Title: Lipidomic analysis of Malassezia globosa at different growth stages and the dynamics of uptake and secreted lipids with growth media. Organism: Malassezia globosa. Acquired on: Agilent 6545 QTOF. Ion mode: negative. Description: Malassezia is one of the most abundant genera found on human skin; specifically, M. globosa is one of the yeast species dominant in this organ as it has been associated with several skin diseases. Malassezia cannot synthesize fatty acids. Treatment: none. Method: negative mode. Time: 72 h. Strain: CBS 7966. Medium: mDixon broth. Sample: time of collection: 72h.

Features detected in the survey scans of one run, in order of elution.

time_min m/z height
15.66 235.023 1.0e3
15.66 166.041 1.0e3
15.66 1247.280 9.5e2
15.66 1203.287 9.3e2
15.66 1285.291 2.1e3
15.66 1200.288 1.9e3
15.66 1123.216 1.3e3
15.66 1214.287 1.1e3
15.66 200.059 1.0e3
15.67 1273.288 1.3e3
15.67 1288.287 1.1e3
15.67 1173.293 9.2e2
15.67 1257.283 9.1e2
15.67 1269.294 2.1e3
15.67 1268.296 1.5e3
15.67 1191.282 1.3e3
15.67 1284.295 1.3e3
15.67 225.027 1.1e3
15.68 149.008 1.7e3
15.68 241.058 1.6e3
15.68 145.049 9.4e2
15.68 1201.289 1.9e3
15.68 174.024 1.8e3
15.68 1255.280 1.0e3
15.68 502.325 9.9e2
15.68 217.035 9.6e2
15.69 1217.281 1.2e3
15.69 257.938 9.4e2
15.69 337.207 1.2e3
15.70 175.021 1.8e3
15.71 148.008 1.5e3
15.71 1027.164 1.1e3
15.72 557.369 1.0e3
15.72 186.956 9.7e2
15.73 326.189 1.1e3
15.73 1228.280 1.1e3
15.73 119.025 1.0e3
15.74 1112.273 9.4e2
15.74 1127.268 2.1e3
15.74 1169.275 1.6e3
15.75 1141.266 2.0e3
15.75 1129.270 1.7e3
15.75 1196.279 1.7e3
15.75 1151.271 1.2e3
15.75 1227.279 1.1e3
15.76 1185.276 1.9e3
15.76 1139.268 1.6e3
15.76 1224.284 1.0e3
15.76 1138.270 9.8e2
15.76 175.874 1.7e3
15.76 1171.279 1.7e3
15.76 1168.276 1.7e3
15.76 1167.271 1.2e3
15.76 1170.275 1.2e3
15.76 1100.267 9.9e2
15.77 1128.269 2.2e3
15.77 1140.267 2.1e3
15.77 1126.269 1.8e3
15.77 1195.279 9.2e2
15.77 1226.281 1.5e3
15.77 1125.271 9.8e2
15.78 1186.275 1.3e3
15.81 109.041 9.4e2
15.82 461.331 9.2e2
15.83 1123.218 1.6e3
15.83 1125.218 1.9e3
15.84 429.305 1.1e3
15.85 162.007 1.0e3
15.86 815.180 1.5e3
15.86 743.142 1.5e3
15.87 657.395 2.2e3
15.87 189.022 1.1e3
15.87 529.322 9.9e2
15.88 1108.279 1.2e3
15.88 202.998 1.0e3
15.88 1107.277 1.0e3
15.89 105.017 1.3e3
15.89 415.322 1.2e3
15.91 142.925 1.0e3
15.92 218.031 1.7e3
15.93 118.996 9.2e2
15.95 128.001 1.4e3
15.95 206.014 1.3e3
15.95 160.012 1.1e3
15.96 246.027 1.1e3
15.97 200.059 9.5e2
15.98 1010.135 1.3e3
15.98 1009.132 1.3e3
15.99 1011.131 1.6e3
15.99 219.029 1.4e3
16.00 220.028 1.3e3
16.00 218.053 9.8e2
16.02 174.024 1.4e3
16.02 218.928 1.9e3
16.03 116.928 1.7e3
16.03 104.020 1.0e3
16.04 109.041 1.4e3
16.04 160.010 1.2e3
16.05 149.005 1.4e3
16.06 161.004 1.1e3
16.06 162.007 9.2e2
16.07 560.328 1.2e3
16.08 159.022 1.0e3
16.08 176.020 1.0e3
16.09 232.013 1.9e3
16.09 459.316 1.5e3
16.10 119.025 1.0e3
16.11 609.560 1.3e3
16.11 200.059 1.2e3
16.11 165.042 9.7e2
16.12 875.147 9.8e2
16.12 146.012 1.8e3
16.14 201.055 1.1e3
16.16 815.180 1.4e3
16.16 255.234 1.1e3
16.17 816.181 1.2e3
16.17 262.039 9.2e2
16.18 163.004 1.0e3
16.19 176.020 1.1e3
16.20 177.017 1.0e3
16.23 249.021 1.6e3
16.26 129.005 1.0e3
16.26 429.285 9.3e2
16.28 1055.046 9.6e2
16.29 428.307 9.4e2
16.30 218.053 1.1e3
16.31 1217.137 2.3e3
16.32 104.997 2.3e3
16.33 123.902 1.3e3
16.33 513.329 1.6e3
16.33 233.028 1.1e3
16.34 148.008 1.3e3
16.34 1091.264 9.6e2
16.35 1062.255 1.4e3
16.36 246.065 1.0e3
16.37 104.001 1.0e3
16.39 182.988 1.5e3
16.39 490.322 1.0e3
16.40 559.329 1.8e3
16.43 107.026 1.2e3
16.43 262.038 1.0e3
16.44 275.020 1.1e3
16.44 217.035 1.1e3
16.44 177.016 1.1e3
16.45 217.013 1.2e3
16.46 129.021 2.2e3
16.47 730.621 1.2e3
16.47 457.299 1.0e3
16.47 234.026 1.2e3
16.48 1176.782 1.0e3
16.49 326.189 9.8e2
16.49 1175.180 9.2e2
16.49 607.460 1.2e3
16.49 177.017 9.8e2
16.50 451.294 2.3e3
16.50 471.383 1.3e3
16.50 1013.130 1.1e3
16.50 340.205 1.0e3
16.50 381.232 1.0e3
16.50 1278.103 2.0e3
16.50 825.631 9.1e2
16.51 729.617 2.1e3
16.51 459.316 1.3e3
16.51 247.023 1.0e3
16.51 501.307 1.0e3
16.52 231.012 1.1e3
16.52 1147.097 1.9e3
16.52 1027.870 1.2e3
16.52 1379.135 1.0e3
16.53 186.007 1.9e3
16.53 1277.103 1.8e3
16.53 246.025 1.1e3
16.53 232.012 1.9e3
16.53 1085.134 1.8e3
16.53 1235.146 1.8e3
16.53 443.351 1.4e3
16.53 1323.108 1.4e3
16.53 265.149 1.2e3
16.54 129.004 1.2e3
16.54 1060.044 1.4e3
16.54 1088.129 1.3e3
16.54 134.894 1.1e3
16.55 517.322 1.6e3
16.55 1324.109 1.6e3
16.55 1145.100 1.5e3
16.55 145.049 9.8e2
16.55 461.330 1.3e3
16.56 1224.131 1.1e3
16.56 1026.165 1.0e3
16.57 176.020 9.3e2
16.58 967.175 1.4e3
16.59 953.163 1.9e3
16.59 246.027 9.7e2
16.59 1102.209 9.5e2
16.59 557.334 9.3e2
16.60 133.010 2.3e3
16.60 112.007 1.3e3
16.60 248.025 1.2e3
16.60 216.016 1.1e3
16.60 113.003 2.0e3
